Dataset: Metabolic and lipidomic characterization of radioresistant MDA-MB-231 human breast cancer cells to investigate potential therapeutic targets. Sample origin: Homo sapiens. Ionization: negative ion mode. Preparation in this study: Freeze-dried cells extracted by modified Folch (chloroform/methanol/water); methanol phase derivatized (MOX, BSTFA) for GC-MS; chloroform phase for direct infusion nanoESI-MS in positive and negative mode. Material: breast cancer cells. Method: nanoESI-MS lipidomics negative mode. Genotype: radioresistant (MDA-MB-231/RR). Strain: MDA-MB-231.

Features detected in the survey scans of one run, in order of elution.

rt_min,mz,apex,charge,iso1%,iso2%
1.61,807.2,6.5e3,-,-,-
1.61,630.8,4.6e3,-,-,-
1.61,719.4,3.8e3,-,-,-
1.61,1064.5,3.6e3,-,-,-
1.61,766.5,3.6e3,1,68,-
1.61,805.3,3.6e3,-,-,-
1.61,746.5,3.1e3,-,-,-
1.61,533.9,3.0e3,-,-,-
1.61,864.5,2.7e3,-,-,-
1.61,804.4,2.7e3,-,-,-
1.61,615.9,5.9e3,-,-,-
1.61,592.1,5.3e3,-,-,-
1.61,750.6,3.8e3,1,59,-
1.61,1040.6,3.6e3,-,-,-
1.61,693.5,2.9e3,-,-,-
1.61,766.8,2.9e3,-,-,-
1.61,838.4,2.7e3,-,-,-
1.61,887.6,7.3e3,-,-,-
1.61,536.2,7.2e3,-,-,-
1.61,784.7,4.9e3,-,-,-
1.61,805.7,4.4e3,-,-,-
1.61,861.7,3.6e3,-,-,-
1.61,1030.4,3.3e3,-,-,-
1.61,540.1,3.3e3,-,-,-
1.61,639.4,2.8e3,-,-,-
1.61,628.2,2.8e3,-,-,-
1.61,808.1,6.8e3,-,-,-
1.61,1038.9,4.0e3,-,-,-
1.61,835.7,4.0e3,-,-,-
1.61,593.7,3.6e3,-,-,-
1.61,1063.0,3.5e3,-,-,-
1.61,837.5,2.8e3,1,71,-
1.61,1061.6,2.8e3,-,-,-
1.61,789.4,7.2e3,1,78,-
1.61,719.6,4.7e3,1,57,-
1.61,1068.3,3.4e3,-,-,-
1.61,757.4,2.7e3,-,-,-
1.62,774.5,3.7e3,-,-,-
1.62,1063.1,2.9e3,-,-,-
1.62,762.5,4.5e3,-,-,-
1.62,596.8,3.1e3,-,-,-
1.62,642.0,2.8e3,-,-,-
1.62,576.6,2.8e3,-,-,-
1.62,613.2,5.6e3,-,-,-
1.62,538.9,5.6e3,-,-,-
1.62,819.4,4.4e3,-,-,-
1.62,1041.5,3.7e3,-,-,-
1.62,718.5,7.0e3,-,-,-
1.62,557.9,4.8e3,-,-,-
1.62,721.5,3.6e3,-,-,-
1.63,612.2,6.6e3,-,-,-
1.63,790.4,5.8e3,1,32,-
1.63,810.1,4.1e3,-,-,-
1.63,551.2,3.7e3,-,-,-
1.63,812.3,3.1e3,-,-,-
1.63,549.4,2.7e3,-,-,-
1.63,607.2,6.5e3,-,-,-
1.63,557.0,6.1e3,-,-,-
1.63,1040.4,3.5e3,-,-,-
1.63,831.4,2.8e3,-,-,-
1.63,637.0,2.8e3,-,-,-
1.63,802.4,2.8e3,-,-,-
1.63,810.0,4.5e3,-,-,-
1.63,1065.8,3.6e3,-,-,-
1.63,774.5,3.5e3,-,-,-
1.63,883.5,3.4e3,-,-,-
1.63,634.8,3.2e3,-,-,-
1.63,745.6,3.2e3,-,-,-
1.63,792.4,3.1e3,1,55,-
1.63,1037.8,2.7e3,-,-,-
1.63,558.3,6.2e3,-,-,-
1.63,567.1,5.2e3,-,-,-
1.63,591.0,3.8e3,-,-,-
1.63,615.0,3.7e3,-,-,-
1.63,508.6,3.1e3,-,-,-
1.63,576.1,4.7e3,-,-,-
1.63,510.7,3.5e3,-,-,-
1.63,630.2,3.3e3,-,-,-
1.63,1063.0,3.2e3,-,-,-
1.63,750.8,2.9e3,-,-,-
1.64,566.5,6.8e3,-,-,-
1.64,886.5,6.2e3,-,-,-
1.64,614.1,5.0e3,-,-,-
1.64,719.5,4.1e3,1,72,-
1.64,579.0,3.2e3,-,-,-
1.64,1042.7,3.1e3,-,-,-
1.64,510.0,2.9e3,-,-,-
1.64,535.7,6.7e3,-,-,-
1.64,578.4,5.0e3,-,-,-
1.64,540.0,3.9e3,-,-,-
1.64,595.7,3.5e3,-,-,-
1.64,811.4,3.4e3,-,-,-
1.64,1068.7,2.8e3,-,-,-
1.64,1060.7,2.7e3,-,-,-
1.64,748.6,6.3e3,-,-,-
1.64,611.9,6.0e3,-,-,-
1.64,818.4,5.5e3,-,-,-
1.64,539.3,5.3e3,-,-,-
1.64,556.6,4.1e3,-,-,-
1.64,865.6,2.7e3,-,-,-
